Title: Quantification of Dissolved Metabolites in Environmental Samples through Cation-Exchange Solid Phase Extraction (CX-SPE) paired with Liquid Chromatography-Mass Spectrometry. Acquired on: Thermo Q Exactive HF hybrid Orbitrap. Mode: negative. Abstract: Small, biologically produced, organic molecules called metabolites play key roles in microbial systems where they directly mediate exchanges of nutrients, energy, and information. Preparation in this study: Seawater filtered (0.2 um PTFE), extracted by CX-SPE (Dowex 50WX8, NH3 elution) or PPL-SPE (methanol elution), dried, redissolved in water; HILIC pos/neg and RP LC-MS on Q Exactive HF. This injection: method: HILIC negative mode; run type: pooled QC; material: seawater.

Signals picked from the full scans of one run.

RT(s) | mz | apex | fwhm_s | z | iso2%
788 | 137.046 | 4.2e4 | 36 | - | -
788 | 148.062 | 3.8e4 | 49 | - | -
789 | 114.935 | 1.1e5 | 24 | - | -
789 | 416.843 | 5.9e4 | 61 | - | -
789 | 205.036 | 3.7e4 | 18 | - | -
792 | 144.975 | 1.7e5 | 178 | - | -
792 | 347.887 | 3.9e4 | 27 | - | -
792 | 94.924 | 3.7e4 | 26 | - | -
792 | 228.070 | 3.6e4 | 32 | - | -
792 | 136.991 | 3.5e4 | 6 | - | -
793 | 255.101 | 4.0e4 | 11 | - | -
793 | 226.109 | 3.3e4 | 92 | - | -
793 | 212.134 | 3.3e4 | 7 | - | -
794 | 66.009 | 2.3e5 | 4 | - | -
794 | 135.030 | 5.6e4 | 5 | - | -
794 | 134.046 | 3.9e4 | 37 | - | -
794 | 170.047 | 3.4e4 | 13 | - | -
794 | 242.105 | 3.4e4 | 27 | - | -
797 | 61.004 | 3.5e4 | 10 | - | -
798 | 259.023 | 6.3e4 | 15 | - | -
798 | 227.195 | 3.8e4 | 24 | - | -
799 | 141.001 | 8.3e4 | 36 | - | -
800 | 138.019 | 9.5e4 | 100 | - | -
800 | 61.027 | 5.8e4 | 27 | - | -
800 | 483.948 | 3.7e4 | 44 | - | -
801 | 196.063 | 6.1e4 | 5 | - | -
801 | 132.020 | 4.4e4 | 28 | - | -
802 | 240.089 | 3.8e4 | 18 | - | -
803 | 163.024 | 1.8e5 | 38 | - | -
803 | 135.018 | 4.2e4 | 33 | - | -
804 | 121.029 | 2.7e5 | 89 | - | -
805 | 61.027 | 4.5e4 | 13 | - | -
806 | 114.935 | 8.5e4 | 4 | - | -
806 | 96.987 | 3.9e4 | 101 | - | -
806 | 61.010 | 3.4e4 | 18 | - | -
807 | 350.871 | 6.5e4 | 99 | - | -
807 | 182.931 | 3.5e4 | 57 | - | -
808 | 334.897 | 2.3e5 | 129 | - | -
808 | 166.022 | 7.7e4 | 31 | - | -
810 | 193.035 | 4.5e4 | 55 | - | -
810 | 118.951 | 4.3e4 | 88 | - | -
814 | 166.957 | 1.8e5 | 242 | - | -
814 | 181.014 | 7.3e4 | 18 | - | -
814 | 116.959 | 6.9e4 | 246 | - | -
814 | 164.065 | 3.8e4 | 7 | - | -
815 | 286.891 | 5.2e4 | 41 | - | -
816 | 115.003 | 2.3e5 | 29 | - | -
816 | 61.027 | 4.6e4 | 7 | - | -
816 | 195.906 | 3.9e4 | 10 | - | -
816 | 99.925 | 3.7e4 | 6 | - | -
816 | 272.884 | 3.6e4 | 5 | - | -
816 | 150.001 | 3.5e4 | 20 | - | -
818 | 89.023 | 8.3e4 | 36 | - | -
818 | 138.941 | 4.0e4 | 65 | - | -
818 | 348.870 | 3.3e4 | 7 | - | -
819 | 289.116 | 3.5e4 | 11 | - | -
820 | 113.060 | 3.4e4 | 39 | - | -
822 | 108.019 | 2.2e5 | 19 | - | -
822 | 65.997 | 1.8e5 | 15 | - | -
822 | 214.082 | 1.4e5 | 15 | - | -
822 | 135.031 | 7.3e4 | 6 | - | -
822 | 94.004 | 7.2e4 | 10 | - | -
822 | 176.083 | 5.9e4 | 24 | - | -
822 | 79.029 | 5.0e4 | 35 | - | -
822 | 149.054 | 3.9e4 | 34 | - | -
822 | 126.030 | 3.8e4 | 67 | - | -
823 | 69.008 | 8.4e4 | 5 | - | -
825 | 91.021 | 1.3e5 | 50 | - | -
825 | 152.986 | 7.7e4 | 18 | - | -
825 | 440.862 | 7.3e4 | 90 | - | -
825 | 506.833 | 4.1e4 | 58 | - | -
826 | 400.869 | 1.7e5 | 99 | - | -
826 | 176.057 | 4.0e4 | 8 | - | -
826 | 256.927 | 3.5e4 | 7 | - | -
827 | 138.067 | 1.9e5 | 94 | - | -
827 | 93.045 | 3.7e4 | 19 | - | -
827 | 226.073 | 3.3e4 | 44 | - | -
828 | 114.935 | 1.2e5 | 28 | - | -
828 | 244.906 | 1.1e5 | 132 | - | -
828 | 76.987 | 3.9e4 | 18 | - | -
828 | 483.948 | 3.5e4 | 35 | - | -
829 | 110.043 | 8.1e4 | 12 | - | -
829 | 164.065 | 4.3e4 | 9 | - | -
830 | 118.941 | 1.0e5 | 43 | - | -
830 | 61.027 | 4.8e4 | 12 | - | -
831 | 144.975 | 1.6e5 | 68 | - | -
831 | 281.052 | 7.2e4 | 16 | - | -
832 | 61.001 | 1.6e5 | 7 | - | -
832 | 141.000 | 1.0e5 | 12 | - | -
832 | 84.990 | 4.8e4 | 102 | - | -
833 | 565.050 | 4.5e4 | 9 | - | -
834 | 215.002 | 4.8e4 | 11 | - | -
834 | 226.995 | 3.7e4 | 10 | - | -
835 | 148.113 | 4.3e4 | 54 | - | -
835 | 74.961 | 3.6e4 | 47 | - | -
837 | 94.004 | 9.3e4 | 7 | - | -
837 | 76.003 | 7.9e4 | 26 | - | -
837 | 115.014 | 4.3e4 | 11 | - | -
837 | 131.044 | 3.6e4 | 13 | - | -
838 | 227.202 | 1.0e5 | 12 | - | -
838 | 268.925 | 9.6e4 | 127 | - | -
838 | 155.988 | 3.8e4 | 13 | - | -
840 | 61.002 | 2.1e5 | 9 | - | -
840 | 126.934 | 4.2e4 | 31 | - | -
840 | 134.046 | 3.4e4 | 51 | - | -
841 | 99.989 | 8.1e4 | 10 | - | -
842 | 122.035 | 1.9e5 | 5 | - | -
842 | 200.986 | 1.7e5 | 15 | - | -
848 | 116.928 | 2.5e5 | 46 | - | -
848 | 94.040 | 4.1e4 | 46 | - | -
848 | 138.978 | 4.0e4 | 18 | - | -
849 | 310.879 | 9.4e4 | 100 | - | -
850 | 139.937 | 4.9e4 | 96 | - | -
851 | 246.898 | 4.9e4 | 92 | - | -
852 | 320.896 | 4.3e4 | 115 | - | -
853 | 114.935 | 8.6e4 | 6 | - | -
853 | 370.864 | 3.4e4 | 22 | - | -
854 | 122.072 | 3.3e4 | 35 | - | -
855 | 61.017 | 1.2e5 | 10 | - | -
855 | 109.941 | 5.7e4 | 87 | - | -
855 | 218.105 | 4.4e4 | 8 | - | -
855 | 182.047 | 3.9e4 | 32 | - | -
856 | 114.019 | 1.1e5 | 80 | - | -
857 | 123.901 | 1.9e5 | 21 | - | -
857 | 214.082 | 1.3e5 | 12 | - | -
857 | 61.027 | 5.8e4 | 32 | - | -
857 | 145.983 | 4.9e4 | 24 | - | -
857 | 170.047 | 4.1e4 | 11 | - | -
857 | 127.897 | 3.8e4 | 16 | - | -
857 | 298.914 | 3.4e4 | 25 | - | -
858 | 61.001 | 2.6e5 | 17 | - | -
858 | 131.044 | 3.4e4 | 24 | - | -
861 | 176.057 | 3.4e4 | 33 | - | -
862 | 160.051 | 1.1e5 | 14 | - | -
862 | 155.036 | 5.5e4 | 14 | - | -
862 | 255.101 | 5.0e4 | 12 | - | -
862 | 199.074 | 4.3e4 | 52 | - | -
862 | 242.105 | 4.0e4 | 35 | - | -
862 | 232.084 | 3.8e4 | 42 | - | -
863 | 118.998 | 2.5e5 | 32 | - | -
863 | 100.490 | 7.8e4 | 6 | - | -
863 | 158.047 | 6.8e4 | 8 | - | -
863 | 104.024 | 6.4e4 | 14 | - | -
863 | 196.063 | 6.1e4 | 15 | - | -
863 | 115.029 | 5.3e4 | 12 | - | -
863 | 188.944 | 4.7e4 | 12 | - | -
863 | 207.089 | 4.4e4 | 5 | - | -
863 | 189.041 | 4.0e4 | 39 | - | -
863 | 141.066 | 3.8e4 | 61 | - | -
863 | 226.074 | 3.6e4 | 9 | - | -
863 | 252.101 | 3.5e4 | 18 | - | -
864 | 186.947 | 1.2e5 | 13 | - | -
865 | 136.942 | 2.2e5 | 46 | - | -
865 | 110.939 | 1.3e5 | 46 | - | -
865 | 150.970 | 6.6e4 | 14 | - | -
865 | 168.981 | 4.5e4 | 10 | - | -
866 | 328.934 | 1.1e5 | 14 | - | -
866 | 434.898 | 5.0e4 | 14 | - | -
866 | 121.059 | 4.0e4 | 38 | - | -
866 | 348.870 | 3.5e4 | 13 | - | -
867 | 132.020 | 4.3e4 | 15 | - | -
867 | 76.987 | 4.1e4 | 29 | - | -
867 | 155.046 | 3.3e4 | 29 | - | -
868 | 100.986 | 1.0e5 | 13 | - | -
868 | 95.013 | 1.0e5 | 13 | - | -
868 | 158.975 | 4.9e4 | 13 | - | -
868 | 63.961 | 4.7e4 | 13 | - | -
869 | 79.956 | 2.1e5 | 13 | - | -
869 | 100.490 | 2.1e5 | 10 | - | -
869 | 171.983 | 1.2e5 | 14 | - | -
869 | 61.027 | 5.3e4 | 9 | - | -
869 | 285.965 | 4.9e4 | 10 | - | -
870 | 262.961 | 1.6e5 | 12 | - | -
870 | 374.953 | 8.9e4 | 12 | - | -
870 | 368.926 | 6.3e4 | 15 | - | -
870 | 156.996 | 5.7e4 | 10 | - | -
871 | 114.935 | 1.0e5 | 4 | - | -
871 | 312.964 | 5.5e4 | 9 | - | -
871 | 176.046 | 3.6e4 | 32 | - | -
871 | 115.014 | 3.3e4 | 40 | - | -
872 | 297.154 | 3.4e4 | 15 | - | -
874 | 182.009 | 3.9e4 | 13 | - | -
874 | 95.975 | 3.7e4 | 27 | - | -
874 | 147.056 | 3.5e4 | 121 | - | -
875 | 150.962 | 9.9e4 | 19 | - | -
875 | 322.900 | 4.8e4 | 11 | - | -
878 | 216.935 | 8.9e4 | 17 | - | -
878 | 256.927 | 7.7e4 | 18 | - | -
878 | 61.027 | 4.1e4 | 8 | - | -
880 | 366.928 | 4.6e4 | 26 | - | -
881 | 287.954 | 1.0e5 | 31 | - | -
881 | 204.497 | 8.6e4 | 13 | - | -
881 | 209.976 | 7.4e4 | 23 | - | -
881 | 289.950 | 5.6e4 | 17 | - | -
881 | 370.864 | 4.5e4 | 17 | - | -
882 | 110.969 | 1.2e5 | 22 | - | -
882 | 129.030 | 5.6e4 | 67 | - | -
882 | 137.054 | 3.5e4 | 8 | - | -
883 | 89.990 | 1.3e5 | 24 | - | -
883 | 200.965 | 8.1e4 | 16 | - | -
883 | 82.960 | 3.5e4 | 26 | - | -
884 | 107.986 | 6.1e4 | 22 | - | -
884 | 228.070 | 4.9e4 | 57 | - | -
884 | 61.027 | 4.8e4 | 6 | - | -
884 | 292.894 | 3.8e4 | 21 | - | -
885 | 92.033 | 5.5e4 | 44 | - | -
885 | 242.105 | 4.1e4 | 18 | - | -
886 | 121.040 | 1.7e5 | 30 | - | -
886 | 174.067 | 7.8e4 | 11 | - | -
886 | 330.872 | 6.7e4 | 18 | - | -
886 | 158.047 | 6.3e4 | 10 | - | -
886 | 252.902 | 5.2e4 | 17 | - | -
886 | 104.024 | 5.0e4 | 13 | - | -
886 | 199.062 | 4.9e4 | 26 | - | -
886 | 290.947 | 4.5e4 | 21 | - | -
886 | 190.062 | 4.5e4 | 8 | - | -
886 | 141.030 | 4.3e4 | 32 | - | -
886 | 307.987 | 4.2e4 | 16 | - | -
886 | 115.050 | 4.1e4 | 23 | - | -
886 | 241.085 | 4.1e4 | 29 | - | -
886 | 68.024 | 3.8e4 | 5 | - | -
886 | 181.328 | 3.6e4 | 18 | - | -
886 | 240.881 | 3.4e4 | 9 | - | -
886 | 170.047 | 3.3e4 | 17 | - | -
887 | 108.039 | 7.7e4 | 13 | - | -
887 | 348.917 | 4.4e4 | 29 | - | -
887 | 240.089 | 3.9e4 | 9 | - | -
887 | 176.057 | 3.3e4 | 17 | - | -
888 | 264.900 | 1.2e5 | 18 | - | -
888 | 79.029 | 3.7e4 | 46 | - | -
888 | 129.019 | 3.6e4 | 19 | - | -
889 | 224.907 | 2.1e5 | 19 | - | -
889 | 262.954 | 1.7e5 | 14 | - | -
889 | 61.002 | 1.6e5 | 6 | - | -
889 | 258.922 | 4.2e4 | 13 | - | -
889 | 340.931 | 3.9e4 | 14 | - | -
890 | 166.062 | 7.7e4 | 8 | - | -
890 | 188.057 | 7.2e4 | 23 | - | -
890 | 243.088 | 6.7e4 | 19 | - | -
890 | 100.003 | 6.2e4 | 16 | - | -
890 | 212.018 | 5.4e4 | 105 | - | -
890 | 122.024 | 4.4e4 | 27 | - | -
890 | 211.074 | 4.1e4 | 10 | - | -
890 | 406.831 | 3.9e4 | 10 | - | -
890 | 132.039 | 3.8e4 | 19 | - | -
891 | 150.030 | 8.1e4 | 5 | - | -
891 | 117.045 | 4.9e4 | 30 | - | -
891 | 135.019 | 4.0e4 | 10 | - | -
891 | 174.908 | 3.9e4 | 13 | - | -
891 | 233.155 | 3.4e4 | 39 | - | -
892 | 300.867 | 8.4e4 | 14 | - | -
892 | 269.944 | 5.2e4 | 28 | - | -
892 | 157.012 | 4.9e4 | 34 | - | -
892 | 208.937 | 4.5e4 | 8 | - | -
892 | 366.839 | 4.4e4 | 12 | - | -
892 | 227.208 | 4.4e4 | 16 | - | -
892 | 286.004 | 3.9e4 | 18 | - | -
893 | 90.991 | 6.9e4 | 22 | - | -
893 | 402.806 | 5.7e4 | 10 | - | -
894 | 138.987 | 3.3e4 | 8 | - | -
895 | 270.940 | 2.0e5 | 31 | 1 | -
895 | 212.134 | 4.0e4 | 9 | - | -
896 | 358.842 | 1.6e5 | 18 | - | -
896 | 114.935 | 1.2e5 | 41 | - | -
896 | 226.003 | 3.9e4 | 11 | - | -
897 | 123.901 | 1.9e5 | 140 | - | -
897 | 214.082 | 1.6e5 | 32 | - | -
897 | 648.901 | 6.8e4 | 11 | - | -
897 | 95.983 | 3.8e4 | 6 | - | -
898 | 103.039 | 4.6e4 | 30 | - | -
898 | 180.981 | 4.5e4 | 17 | - | -
898 | 283.629 | 4.5e4 | 141 | - | -
899 | 120.937 | 1.2e5 | 16 | - | -
899 | 176.933 | 7.1e4 | 5 | - | -
899 | 81.952 | 5.6e4 | 6 | - | -
899 | 212.131 | 5.6e4 | 76 | - | -
899 | 139.969 | 5.0e4 | 9 | - | -
899 | 452.878 | 3.4e4 | 6 | - | -
900 | 308.049 | 1.6e5 | 14 | - | -
900 | 203.056 | 1.1e5 | 17 | - | -
900 | 195.927 | 9.8e4 | 10 | - | -
900 | 196.932 | 9.2e4 | 8 | - | -
900 | 180.942 | 6.7e4 | 14 | - | -
900 | 126.030 | 4.2e4 | 21 | - | -
900 | 232.084 | 3.3e4 | 23 | - | -
901 | 409.002 | 1.5e5 | 9 | - | -
901 | 218.905 | 1.4e5 | 12 | - | -
901 | 125.899 | 9.6e4 | 72 | - | -
901 | 492.880 | 9.5e4 | 13 | - | -
901 | 61.998 | 9.1e4 | 44 | - | -
901 | 253.915 | 9.0e4 | 11 | - | -
901 | 314.878 | 8.9e4 | 16 | - | -
901 | 254.912 | 8.5e4 | 11 | - | -
901 | 61.027 | 7.1e4 | 24 | - | -
901 | 684.973 | 7.0e4 | 10 | - | -
901 | 210.992 | 6.8e4 | 11 | - | -
901 | 232.884 | 6.6e4 | 11 | - | -
901 | 330.893 | 6.3e4 | 12 | - | -
901 | 612.830 | 6.2e4 | 12 | - | -
901 | 338.855 | 5.6e4 | 9 | - | -
901 | 175.937 | 5.3e4 | 8 | - | -
901 | 374.900 | 4.6e4 | 11 | - | -
901 | 768.852 | 4.1e4 | 9 | - | -
901 | 227.058 | 3.7e4 | 32 | - | -
902 | 61.116 | 2.1e5 | 15 | - | -
902 | 252.984 | 1.2e5 | 10 | - | -
902 | 134.915 | 1.1e5 | 16 | - | -
902 | 218.945 | 8.0e4 | 12 | - | -
902 | 576.758 | 6.8e4 | 17 | - | -
902 | 348.904 | 6.8e4 | 14 | - | -
902 | 97.207 | 6.4e4 | 11 | - | -
902 | 138.984 | 6.4e4 | 23 | - | -
902 | 135.067 | 6.2e4 | 17 | - | -
902 | 330.961 | 6.2e4 | 17 | - | -
902 | 296.923 | 4.8e4 | 7 | - | -
902 | 176.916 | 4.4e4 | 8 | - | -
902 | 84.044 | 4.4e4 | 10 | - | -
902 | 272.923 | 4.2e4 | 12 | - | -
902 | 108.045 | 4.0e4 | 13 | - | -
902 | 94.040 | 3.8e4 | 26 | - | -
903 | 61.002 | 1.5e5 | 7 | - | -
903 | 95.951 | 1.2e5 | 18 | - | -
903 | 96.941 | 1.2e5 | 12 | - | -
903 | 528.952 | 9.6e4 | 12 | - | -
903 | 135.031 | 6.2e4 | 16 | - | -
903 | 271.926 | 5.2e4 | 8 | - | -
903 | 212.878 | 5.2e4 | 30 | - | -
903 | 229.085 | 3.9e4 | 14 | - | -
903 | 215.998 | 3.7e4 | 9 | - | -
903 | 93.017 | 3.7e4 | 36 | - | -
903 | 61.017 | 1.4e5 | 12 | - | -
903 | 139.006 | 1.1e5 | 39 | - | -
903 | 148.952 | 9.3e4 | 331 | - | -
903 | 132.030 | 4.6e4 | 8 | - | -
904 | 456.809 | 1.3e5 | 15 | - | -
904 | 380.824 | 8.3e4 | 11 | - | -
904 | 500.773 | 5.4e4 | 9 | - | -
904 | 227.210 | 5.0e4 | 20 | - | -
904 | 458.805 | 3.6e4 | 5 | - | -
905 | 101.023 | 2.0e5 | 247 | - | -
905 | 230.997 | 1.0e5 | 12 | - | -
905 | 478.791 | 1.0e5 | 9 | - | -
905 | 522.755 | 5.7e4 | 8 | - | -
905 | 598.741 | 5.6e4 | 16 | - | -
905 | 402.806 | 5.5e4 | 12 | - | -
905 | 140.071 | 4.7e4 | 14 | - | -
905 | 174.908 | 4.1e4 | 20 | - | -
905 | 286.004 | 3.9e4 | 12 | - | -
905 | 339.905 | 3.7e4 | 11 | - | -
906 | 260.874 | 2.2e5 | 16 | - | -
906 | 442.799 | 3.9e4 | 6 | - | -
906 | 95.975 | 3.9e4 | 16 | - | -
907 | 219.089 | 3.7e4 | 7 | - | -
907 | 272.884 | 3.3e4 | 18 | - | -
908 | 300.867 | 1.1e5 | 15 | - | -
908 | 210.079 | 8.2e4 | 42 | - | -
908 | 164.046 | 7.9e4 | 32 | - | -
908 | 142.040 | 6.0e4 | 22 | - | -
908 | 184.991 | 5.3e4 | 13 | - | -
908 | 168.077 | 4.1e4 | 14 | - | -
908 | 240.881 | 4.0e4 | 29 | - | -
909 | 264.900 | 1.6e5 | 83 | - | -
909 | 406.831 | 3.9e4 | 28 | - | -
910 | 224.907 | 2.5e5 | 64 | - | -
910 | 132.867 | 5.6e4 | 51 | - | -
911 | 61.003 | 1.1e5 | 7 | - | -
911 | 366.838 | 6.3e4 | 13 | - | -
911 | 235.954 | 6.0e4 | 27 | - | -
911 | 103.003 | 3.3e4 | 42 | - | -
913 | 330.872 | 1.1e5 | 40 | - | -
913 | 166.062 | 8.9e4 | 26 | - | -
913 | 120.020 | 7.4e4 | 24 | - | -
913 | 472.803 | 4.6e4 | 8 | - | -
913 | 212.019 | 4.4e4 | 8 | - | -
913 | 115.014 | 4.4e4 | 18 | - | -
914 | 141.001 | 9.6e4 | 102 | - | -
914 | 174.954 | 8.8e4 | 72 | - | -
914 | 203.094 | 7.7e4 | 39 | - | -
915 | 115.039 | 1.0e5 | 202 | - | -
916 | 99.008 | 3.6e4 | 16 | - | -
917 | 210.932 | 6.1e4 | 34 | - | -
917 | 61.027 | 5.5e4 | 37 | - | -
918 | 119.024 | 1.4e5 | 27 | - | -
918 | 208.935 | 1.3e5 | 52 | - | -
918 | 89.013 | 1.1e5 | 8 | - | -
918 | 143.035 | 5.0e4 | 5 | - | -
918 | 307.987 | 3.8e4 | 50 | - | -
918 | 170.047 | 3.4e4 | 27 | - | -
919 | 214.082 | 1.3e5 | 9 | - | -
919 | 235.122 | 4.3e4 | 19 | - | -
919 | 286.913 | 3.9e4 | 32 | - | -
919 | 227.209 | 3.5e4 | 23 | - | -
920 | 232.925 | 1.1e5 | 83 | - | -
920 | 185.118 | 3.3e4 | 7 | - | -
921 | 155.946 | 5.2e4 | 34 | - | -
923 | 114.935 | 8.3e4 | 6 | - | -
924 | 61.002 | 8.7e4 | 11 | - | -
924 | 436.836 | 5.2e4 | 30 | - | -
926 | 166.062 | 7.3e4 | 22 | - | -
927 | 61.017 | 8.2e4 | 9 | - | -
